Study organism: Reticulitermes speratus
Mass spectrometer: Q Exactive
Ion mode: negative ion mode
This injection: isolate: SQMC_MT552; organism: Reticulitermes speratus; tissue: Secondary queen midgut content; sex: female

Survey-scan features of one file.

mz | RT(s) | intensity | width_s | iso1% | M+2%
356.8302 | 3116 | 2.8e4 | 346 | - | -
373.9789 | 3116 | 2.4e4 | 120 | - | -
382.8827 | 3128 | 2.6e4 | 11 | - | -
275.9062 | 3128 | 1.7e4 | 27 | - | -
339.8379 | 3128 | 1.5e4 | 21 | - | -
504.7810 | 3128 | 1.5e4 | 29 | - | -
611.7162 | 3128 | 1.4e4 | 29 | - | -
521.7724 | 3130 | 2.8e4 | 9 | - | -
257.8190 | 3130 | 1.4e4 | 23 | - | -
268.0072 | 3132 | 3.5e4 | 464 | - | -
484.7887 | 3132 | 3.2e4 | 8 | - | -
404.8460 | 3132 | 3.2e4 | 13 | - | -
537.7469 | 3132 | 2.9e4 | 16 | - | -
488.8071 | 3132 | 2.6e4 | 13 | - | -
340.8546 | 3132 | 2.2e4 | 9 | - | -
452.7891 | 3132 | 2.0e4 | 24 | - | -
459.8042 | 3132 | 1.8e4 | 11 | - | -
470.9334 | 3132 | 1.7e4 | 12 | - | -
424.9291 | 3132 | 1.5e4 | 9 | - | -
457.7833 | 3132 | 1.4e4 | 15 | - | -
391.8173 | 3132 | 1.3e4 | 12 | - | -
433.8981 | 3134 | 1.4e4 | 9 | - | -
312.1719 | 3141 | 2.3e4 | 96 | - | -
300.0025 | 3143 | 1.4e4 | 19 | - | -
305.8607 | 3149 | 2.9e4 | 14 | - | -
504.7804 | 3149 | 1.9e4 | 19 | - | -
450.8669 | 3149 | 1.6e4 | 142 | - | -
431.9959 | 3149 | 1.5e4 | 55 | - | -
278.9872 | 3151 | 1.4e4 | 79 | - | -
728.6964 | 3153 | 1.7e4 | 46 | - | -
334.8636 | 3162 | 3.4e4 | 13 | - | -
382.8825 | 3162 | 3.1e4 | 8 | - | -
274.8898 | 3162 | 2.7e4 | 10 | - | -
532.2881 | 3162 | 2.5e4 | 46 | - | -
358.8507 | 3162 | 1.9e4 | 17 | - | -
325.8328 | 3162 | 1.4e4 | 15 | - | -
443.8296 | 3162 | 1.4e4 | 31 | - | -
375.8427 | 3164 | 3.2e4 | 17 | - | -
488.8073 | 3164 | 2.4e4 | 12 | - | -
404.8455 | 3164 | 2.4e4 | 10 | - | -
340.8357 | 3164 | 2.2e4 | 13 | - | -
502.7609 | 3164 | 1.8e4 | 48 | - | -
328.8286 | 3164 | 1.6e4 | 8 | - | -
486.7860 | 3164 | 1.5e4 | 26 | - | -
466.7943 | 3164 | 1.4e4 | 12 | - | -
379.8770 | 3164 | 1.4e4 | 27 | - | -
479.8691 | 3164 | 1.4e4 | 40 | - | -
369.9055 | 3166 | 1.4e4 | 69 | - | -
278.9871 | 3168 | 1.4e4 | 99 | - | -
515.7721 | 3172 | 1.7e4 | 19 | - | -
535.2262 | 3177 | 1.8e4 | 47 | - | -
430.8947 | 3177 | 1.6e4 | 42 | - | -
610.2658 | 3177 | 1.6e4 | 63 | - | -
510.1861 | 3177 | 1.6e4 | 81 | - | -
452.7894 | 3177 | 1.6e4 | 44 | - | -
340.2029 | 3179 | 1.8e4 | 27 | - | -
278.9024 | 3181 | 1.6e4 | 10 | - | -
263.8660 | 3181 | 1.5e4 | 24 | - | -
275.9063 | 3181 | 1.4e4 | 40 | - | -
391.8170 | 3183 | 1.4e4 | 51 | - | -
271.2280 | 3185 | 1.6e4 | 26 | - | -
399.9268 | 3187 | 2.7e4 | 15 | - | -
475.9456 | 3187 | 1.4e4 | 73 | - | -
441.9736 | 3191 | 1.7e4 | 87 | - | -
353.9387 | 3191 | 1.5e4 | 55 | - | -
265.1480 | 3193 | 2.2e4 | 42 | - | -
409.0359 | 3193 | 1.6e4 | 62 | - | -
399.8536 | 3193 | 1.5e4 | 102 | - | -
491.2622 | 3193 | 1.4e4 | 39 | - | -
421.9815 | 3193 | 1.4e4 | 8 | - | -
381.9999 | 3195 | 1.6e4 | 130 | - | -
363.9190 | 3196 | 3.2e4 | 10 | - | -
488.8068 | 3196 | 2.8e4 | 14 | - | -
504.7799 | 3196 | 2.7e4 | 10 | - | -
466.7933 | 3196 | 2.5e4 | 14 | - | -
424.9295 | 3196 | 2.4e4 | 10 | - | -
486.7865 | 3196 | 2.1e4 | 26 | - | -
472.8339 | 3196 | 2.0e4 | 24 | - | -
339.8380 | 3196 | 1.9e4 | 14 | - | -
385.8329 | 3196 | 1.6e4 | 12 | - | -
248.8872 | 3196 | 1.5e4 | 39 | - | -
321.8719 | 3196 | 1.4e4 | 28 | - | -
520.7754 | 3199 | 1.7e4 | 40 | - | -
584.7453 | 3199 | 1.7e4 | 32 | - | -
521.2171 | 3199 | 1.6e4 | 21 | - | -
537.9137 | 3199 | 1.4e4 | 21 | - | -
310.8575 | 3199 | 1.4e4 | 55 | - | -
333.9395 | 3207 | 1.4e4 | 83 | - | -
326.1875 | 3209 | 2.2e4 | 140 | - | -
376.9635 | 3209 | 1.6e4 | 93 | - | -
369.8434 | 3209 | 1.6e4 | 29 | - | -
504.7801 | 3210 | 2.2e4 | 54 | - | -
503.9453 | 3210 | 1.6e4 | 14 | - | -
256.9394 | 3210 | 1.6e4 | 39 | - | -
438.9285 | 3212 | 1.6e4 | 35 | - | -
299.8246 | 3214 | 2.0e4 | 30 | - | -
328.8285 | 3214 | 2.0e4 | 18 | - | -
502.7608 | 3214 | 1.6e4 | 21 | - | -
351.8676 | 3214 | 1.5e4 | 28 | - | -
473.9500 | 3214 | 1.4e4 | 77 | - | -
391.8175 | 3216 | 1.8e4 | 48 | - | -
397.9086 | 3216 | 1.6e4 | 35 | - | -
507.7969 | 3216 | 1.5e4 | 14 | - | -
434.0362 | 3219 | 1.5e4 | 107 | - | -
502.0828 | 3219 | 1.4e4 | 30 | - | -
253.1444 | 3221 | 1.6e4 | 157 | - | -
377.8446 | 3223 | 1.4e4 | 85 | - | -
244.9852 | 3225 | 1.8e4 | 66 | - | -
372.0074 | 3225 | 1.7e4 | 80 | - | -
744.6700 | 3225 | 1.7e4 | 27 | - | -
572.8870 | 3227 | 1.4e4 | 44 | - | -
300.0043 | 3232 | 1.8e4 | 59 | - | -
486.7867 | 3232 | 1.7e4 | 13 | - | -
263.8661 | 3232 | 1.5e4 | 26 | - | -
466.8633 | 3232 | 1.4e4 | 17 | - | -
617.7114 | 3234 | 1.6e4 | 39 | - | -
416.0259 | 3236 | 1.9e4 | 42 | - | -
596.1079 | 3236 | 1.5e4 | 24 | - | -
553.8877 | 3239 | 2.1e4 | 22 | - | -
520.7752 | 3239 | 1.7e4 | 13 | - | -
334.9555 | 3239 | 1.6e4 | 97 | - | -
503.7817 | 3239 | 1.4e4 | 11 | - | -
457.7840 | 3241 | 2.2e4 | 24 | - | -
471.8363 | 3241 | 1.4e4 | 11 | - | -
350.9294 | 3241 | 1.4e4 | 27 | - | -
340.8594 | 3243 | 1.9e4 | 8 | - | -
230.9858 | 3243 | 1.6e4 | 47 | - | -
326.0017 | 3245 | 1.5e4 | 12 | - | -
343.0449 | 3248 | 1.4e4 | 45 | - | -
488.8073 | 3250 | 2.5e4 | 35 | - | -
610.2654 | 3250 | 2.2e4 | 76 | - | -
510.1861 | 3250 | 1.6e4 | 41 | - | -
243.1792 | 3250 | 1.4e4 | 57 | - | -
486.7864 | 3252 | 2.1e4 | 28 | - | -
321.9644 | 3252 | 1.7e4 | 15 | - | -
728.6962 | 3252 | 1.6e4 | 82 | - | -
644.7139 | 3252 | 1.5e4 | 11 | - | -
255.8221 | 3252 | 1.5e4 | 20 | - | -
363.8754 | 3254 | 1.5e4 | 49 | - | -
515.7715 | 3256 | 1.8e4 | 29 | - | -
572.0647 | 3256 | 1.4e4 | 33 | - | -
457.7845 | 3259 | 1.8e4 | 24 | - | -
475.9454 | 3259 | 1.4e4 | 50 | - | -
588.8549 | 3261 | 1.5e4 | 29 | - | -
476.0835 | 3263 | 1.5e4 | 19 | - | -
479.7415 | 3263 | 1.4e4 | 22 | - | -
500.1753 | 3265 | 2.4e4 | 46 | - | -
642.2833 | 3265 | 2.2e4 | 23 | - | -
535.2259 | 3267 | 2.4e4 | 94 | - | -
468.0150 | 3267 | 1.8e4 | 62 | - | -
512.7924 | 3267 | 1.7e4 | 24 | - | -
543.7992 | 3267 | 1.4e4 | 42 | - | -
433.0777 | 3269 | 2.0e4 | 120 | - | -
397.9081 | 3269 | 1.5e4 | 28 | - | -
333.9394 | 3269 | 1.5e4 | 29 | - | -
406.8464 | 3269 | 1.4e4 | 17 | - | -
372.0068 | 3271 | 2.5e4 | 13 | - | -
430.8949 | 3271 | 2.2e4 | 44 | - | -
339.9158 | 3271 | 1.7e4 | 101 | - | -
410.8644 | 3271 | 1.7e4 | 29 | - | -
553.8876 | 3276 | 1.7e4 | 33 | - | -
662.7119 | 3276 | 1.6e4 | 55 | - | -
539.7471 | 3276 | 1.5e4 | 35 | - | -
473.9503 | 3276 | 1.4e4 | 29 | - | -
520.7756 | 3278 | 1.8e4 | 20 | - | -
368.0226 | 3278 | 1.5e4 | 157 | - | -
233.9464 | 3282 | 1.4e4 | 89 | - | -
479.7414 | 3284 | 2.1e4 | 32 | - | -
616.7130 | 3284 | 1.6e4 | 40 | - | -
274.8589 | 3285 | 1.9e4 | 41 | - | -
545.9923 | 3285 | 1.5e4 | 81 | - | -
428.8867 | 3287 | 3.2e4 | 8 | - | -
466.7935 | 3287 | 2.7e4 | 12 | - | -
470.9336 | 3287 | 2.3e4 | 25 | - | -
363.9189 | 3287 | 2.2e4 | 18 | - | -
339.8380 | 3287 | 2.2e4 | 9 | - | -
644.7144 | 3287 | 2.1e4 | 45 | - | -
424.9295 | 3287 | 2.0e4 | 86 | - | -
410.8643 | 3287 | 1.8e4 | 18 | - | -
299.8243 | 3287 | 1.6e4 | 45 | - | -
381.8574 | 3287 | 1.4e4 | 26 | - | -
362.9722 | 3287 | 1.3e4 | 16 | - | -
382.8827 | 3289 | 2.8e4 | 55 | - | -
391.8171 | 3289 | 1.9e4 | 31 | - | -
653.3143 | 3289 | 1.6e4 | 12 | - | -
580.8228 | 3289 | 1.4e4 | 16 | - | -
441.9736 | 3291 | 1.8e4 | 79 | - | -
453.0044 | 3293 | 1.8e4 | 57 | - | -
662.7119 | 3293 | 1.8e4 | 15 | - | -
380.9576 | 3293 | 1.5e4 | 27 | - | -
341.9128 | 3296 | 1.7e4 | 74 | - | -
471.8358 | 3298 | 1.9e4 | 47 | - | -
587.8561 | 3298 | 1.6e4 | 31 | - | -
466.8637 | 3298 | 1.5e4 | 35 | - | -
625.8198 | 3298 | 1.4e4 | 20 | - | -
375.0275 | 3298 | 1.4e4 | 20 | - | -
399.8536 | 3302 | 2.3e4 | 19 | - | -
295.0432 | 3302 | 1.4e4 | 115 | - | -
476.0826 | 3304 | 1.9e4 | 30 | - | -
395.9420 | 3304 | 1.8e4 | 107 | - | -
334.8636 | 3306 | 3.5e4 | 16 | - | -
537.7477 | 3306 | 2.7e4 | 67 | - | -
511.8401 | 3306 | 2.4e4 | 48 | - | -
486.7865 | 3306 | 2.3e4 | 23 | - | -
379.8768 | 3306 | 2.0e4 | 29 | - | -
307.0059 | 3306 | 1.7e4 | 176 | - | -
391.9137 | 3306 | 1.7e4 | 85 | - | -
391.8174 | 3306 | 1.6e4 | 27 | - | -
356.8766 | 3306 | 1.5e4 | 52 | - | -
515.7713 | 3308 | 2.1e4 | 31 | - | -
654.7201 | 3308 | 1.7e4 | 19 | - | -
304.8694 | 3308 | 1.6e4 | 29 | - | -
443.9704 | 3308 | 1.6e4 | 25 | - | -
459.8047 | 3308 | 1.6e4 | 19 | - | -
451.7914 | 3308 | 1.6e4 | 17 | - | -
646.7139 | 3308 | 1.5e4 | 52 | - | -
464.0281 | 3310 | 1.9e4 | 12 | - | -
588.8542 | 3310 | 1.8e4 | 23 | - | -
343.0452 | 3310 | 1.8e4 | 59 | - | -
547.8042 | 3310 | 1.6e4 | 13 | - | -
480.9894 | 3312 | 2.8e4 | 156 | - | -
416.0256 | 3312 | 2.4e4 | 49 | - | -
507.7969 | 3312 | 2.1e4 | 82 | - | -
332.8831 | 3312 | 1.9e4 | 21 | - | -
391.9841 | 3312 | 1.3e4 | 23 | - | -
347.8717 | 3314 | 1.5e4 | 23 | - | -
297.8689 | 3316 | 2.6e4 | 23 | - | -
744.6700 | 3316 | 2.4e4 | 111 | - | -
372.0080 | 3316 | 1.8e4 | 12 | - | -
261.8510 | 3316 | 1.6e4 | 27 | - | -
662.7115 | 3318 | 2.5e4 | 161 | - | -
637.7042 | 3318 | 1.9e4 | 25 | - | -
518.1299 | 3321 | 1.9e4 | 83 | - | -
353.9382 | 3321 | 1.6e4 | 33 | - | -
404.8460 | 3323 | 2.3e4 | 74 | - | -
450.8669 | 3323 | 2.2e4 | 105 | - | -
454.9778 | 3323 | 1.6e4 | 16 | - | -
340.2028 | 3323 | 1.5e4 | 19 | - | -
699.6722 | 3323 | 1.5e4 | 29 | - | -
340.0118 | 3323 | 1.5e4 | 14 | - | -
504.7793 | 3325 | 2.5e4 | 99 | - | -
460.0359 | 3325 | 2.1e4 | 38 | - | -
438.9282 | 3325 | 1.9e4 | 76 | - | -
379.9356 | 3325 | 1.7e4 | 61 | - | -
471.7836 | 3325 | 1.5e4 | 17 | - | -
434.8923 | 3327 | 2.4e4 | 78 | - | -
466.8639 | 3327 | 2.3e4 | 30 | - | -
239.1285 | 3327 | 1.9e4 | 29 | - | -
642.2833 | 3327 | 1.9e4 | 13 | - | -
546.8070 | 3327 | 1.6e4 | 51 | - | -
325.9599 | 3327 | 1.6e4 | 19 | - | -
471.8356 | 3327 | 1.5e4 | 16 | - | -
437.8144 | 3327 | 1.4e4 | 15 | - | -
296.8820 | 3327 | 1.4e4 | 33 | - | -
427.8794 | 3329 | 2.5e4 | 97 | - | -
242.9368 | 3329 | 1.7e4 | 44 | - | -
411.9167 | 3329 | 1.7e4 | 57 | - | -
483.7928 | 3329 | 1.6e4 | 45 | - | -
349.9029 | 3329 | 1.5e4 | 35 | - | -
344.8509 | 3329 | 1.4e4 | 23 | - | -
644.7144 | 3331 | 2.5e4 | 21 | - | -
263.8660 | 3331 | 2.0e4 | 127 | - | -
434.8187 | 3331 | 1.6e4 | 23 | - | -
230.9857 | 3331 | 1.5e4 | 49 | - | -
339.8381 | 3331 | 1.5e4 | 31 | - | -
490.7529 | 3331 | 1.4e4 | 23 | - | -
507.7974 | 3333 | 1.8e4 | 36 | - | -
484.8341 | 3335 | 2.7e4 | 52 | - | -
476.0827 | 3335 | 1.7e4 | 25 | - | -
326.9036 | 3335 | 1.7e4 | 23 | - | -
475.9457 | 3335 | 1.7e4 | 28 | - | -
522.2588 | 3335 | 1.5e4 | 23 | - | -
358.8511 | 3335 | 1.4e4 | 62 | - | -
399.8538 | 3337 | 1.9e4 | 63 | - | -
471.7842 | 3337 | 1.8e4 | 31 | - | -
304.8693 | 3337 | 1.5e4 | 23 | - | -
242.8873 | 3337 | 1.4e4 | 11 | - | -
584.7442 | 3339 | 2.2e4 | 40 | - | -
350.9294 | 3339 | 1.9e4 | 17 | - | -
539.7479 | 3339 | 1.9e4 | 47 | - | -
278.9871 | 3339 | 1.7e4 | 40 | - | -
451.7913 | 3339 | 1.7e4 | 13 | - | -
617.7119 | 3341 | 2.4e4 | 89 | - | -
600.9069 | 3341 | 1.7e4 | 21 | - | -
395.9270 | 3341 | 1.6e4 | 29 | - | -
339.9158 | 3341 | 1.5e4 | 31 | - | -
226.9625 | 3341 | 1.3e4 | 30 | - | -
296.9976 | 3344 | 2.8e4 | 38 | - | -
654.7199 | 3344 | 2.1e4 | 11 | - | -
486.7872 | 3344 | 1.7e4 | 66 | - | -
275.8795 | 3346 | 1.6e4 | 12 | - | -
299.8245 | 3346 | 1.5e4 | 23 | - | -
274.8589 | 3348 | 1.7e4 | 31 | - | -
375.0275 | 3350 | 1.5e4 | 27 | - | -
321.9076 | 3354 | 3.1e4 | 17 | - | -
363.8760 | 3354 | 1.9e4 | 19 | - | -
683.7005 | 3354 | 1.7e4 | 25 | - | -
404.9215 | 3354 | 1.7e4 | 21 | - | -
659.7154 | 3354 | 1.6e4 | 17 | - | -
325.9600 | 3354 | 1.5e4 | 21 | - | -
388.8476 | 3354 | 1.4e4 | 15 | - | -
457.7836 | 3356 | 2.9e4 | 17 | - | -
424.9299 | 3356 | 2.2e4 | 38 | - | -
539.7870 | 3356 | 1.7e4 | 19 | - | -
513.8372 | 3356 | 1.4e4 | 15 | - | -
452.7890 | 3359 | 2.7e4 | 136 | - | -
299.8659 | 3359 | 2.2e4 | 128 | - | -
495.0509 | 3359 | 2.0e4 | 158 | - | -
473.9502 | 3359 | 1.8e4 | 32 | - | -
500.1754 | 3359 | 1.8e4 | 28 | - | -
466.8640 | 3359 | 1.6e4 | 25 | - | -
348.8690 | 3359 | 1.6e4 | 26 | - | -
333.9753 | 3359 | 1.6e4 | 19 | - | -
391.8706 | 3359 | 1.5e4 | 47 | - | -
777.6361 | 3363 | 2.1e4 | 23 | - | -
497.8849 | 3363 | 2.1e4 | 30 | - | -
517.7740 | 3363 | 1.9e4 | 36 | - | -
514.8362 | 3363 | 1.5e4 | 29 | - | -
395.9265 | 3363 | 1.5e4 | 8 | - | -
356.8766 | 3363 | 1.4e4 | 21 | - | -
476.0828 | 3365 | 1.8e4 | 65 | - | -
363.9968 | 3365 | 1.5e4 | 19 | - | -
397.9084 | 3367 | 1.9e4 | 49 | - | -
364.9559 | 3367 | 1.4e4 | 19 | - | -
490.7535 | 3369 | 2.0e4 | 47 | - | -
426.8385 | 3369 | 1.5e4 | 21 | - | -
391.9136 | 3371 | 2.3e4 | 43 | - | -
443.8298 | 3371 | 1.7e4 | 19 | - | -
277.1444 | 3373 | 3.1e4 | 158 | - | -
554.8396 | 3373 | 1.7e4 | 32 | - | -
401.9242 | 3373 | 1.6e4 | 19 | - | -
488.7546 | 3375 | 2.8e4 | 285 | - | -
428.8866 | 3375 | 2.4e4 | 15 | - | -
363.9187 | 3375 | 2.3e4 | 21 | - | -
521.2177 | 3375 | 2.0e4 | 19 | - | -
371.9003 | 3375 | 1.9e4 | 40 | - | -
320.8638 | 3375 | 1.8e4 | 17 | - | -
344.9451 | 3375 | 1.8e4 | 142 | - | -
434.8185 | 3375 | 1.6e4 | 25 | - | -
547.8043 | 3375 | 1.6e4 | 23 | - | -
381.9999 | 3375 | 1.6e4 | 23 | - | -
481.7919 | 3375 | 1.5e4 | 17 | - | -
657.7159 | 3375 | 1.5e4 | 21 | - | -
379.8766 | 3375 | 1.4e4 | 47 | - | -
427.8792 | 3377 | 3.0e4 | 17 | - | -
470.9337 | 3377 | 2.9e4 | 9 | - | -
644.7138 | 3377 | 2.5e4 | 49 | - | -
391.8173 | 3377 | 2.5e4 | 40 | - | -
521.7724 | 3377 | 2.4e4 | 58 | - | -
312.1719 | 3377 | 2.3e4 | 201 | - | -
339.8381 | 3377 | 1.9e4 | 38 | - | -
350.9291 | 3377 | 1.6e4 | 41 | - | -
502.0819 | 3377 | 1.6e4 | 19 | - | -
520.7750 | 3377 | 1.5e4 | 48 | - | -
543.7993 | 3380 | 2.1e4 | 25 | - | -
323.8999 | 3380 | 2.0e4 | 67 | - | -
503.7811 | 3380 | 1.8e4 | 40 | - | -
511.8398 | 3380 | 1.6e4 | 23 | - | -
391.0311 | 3382 | 2.5e4 | 24 | - | -
230.9857 | 3382 | 1.6e4 | 19 | - | -
321.9647 | 3382 | 1.6e4 | 13 | - | -
395.9419 | 3384 | 1.7e4 | 63 | - | -
481.8374 | 3384 | 1.6e4 | 17 | - | -
471.8352 | 3386 | 1.7e4 | 28 | - | -
525.8434 | 3388 | 1.9e4 | 29 | - | -
343.0449 | 3388 | 1.8e4 | 24 | - | -
362.9721 | 3388 | 1.7e4 | 61 | - | -
409.9946 | 3388 | 1.7e4 | 9 | - | -
309.9418 | 3388 | 1.4e4 | 30 | - | -
252.9964 | 3390 | 2.9e4 | 41 | - | -
451.7913 | 3390 | 2.0e4 | 60 | - | -
332.8831 | 3390 | 1.6e4 | 19 | - | -
364.9561 | 3390 | 1.5e4 | 19 | - | -
484.8339 | 3392 | 2.8e4 | 193 | - | -
369.8432 | 3392 | 2.5e4 | 115 | - | -
567.7937 | 3392 | 1.7e4 | 34 | - | -
553.8870 | 3392 | 1.5e4 | 26 | - | -
344.9788 | 3394 | 2.5e4 | 158 | - | -
433.0775 | 3394 | 2.2e4 | 79 | - | -
541.7851 | 3394 | 2.0e4 | 41 | - | -
249.1493 | 3394 | 1.5e4 | 20 | - | -
517.7738 | 3397 | 2.5e4 | 37 | - | -
610.2657 | 3397 | 2.1e4 | 15 | - | -
670.8160 | 3397 | 1.9e4 | 15 | - | -
399.8537 | 3397 | 1.8e4 | 11 | - | -
510.1867 | 3397 | 1.7e4 | 15 | - | -
377.8613 | 3397 | 1.7e4 | 54 | - | -
466.9763 | 3397 | 1.6e4 | 13 | - | -
229.9368 | 3399 | 2.3e4 | 38 | - | -
438.9283 | 3399 | 1.9e4 | 45 | - | -
625.8198 | 3399 | 1.8e4 | 15 | - | -
391.9841 | 3399 | 1.5e4 | 26 | - | -
501.7514 | 3399 | 1.4e4 | 17 | - | -
344.8215 | 3399 | 1.4e4 | 15 | - | -
588.8540 | 3401 | 3.1e4 | 39 | - | -
401.9239 | 3401 | 1.7e4 | 17 | - | -
600.9061 | 3401 | 1.5e4 | 20 | - | -
376.0221 | 3403 | 3.2e4 | 26 | - | -
616.7128 | 3403 | 2.2e4 | 93 | - | -
353.9382 | 3403 | 1.8e4 | 52 | - | -
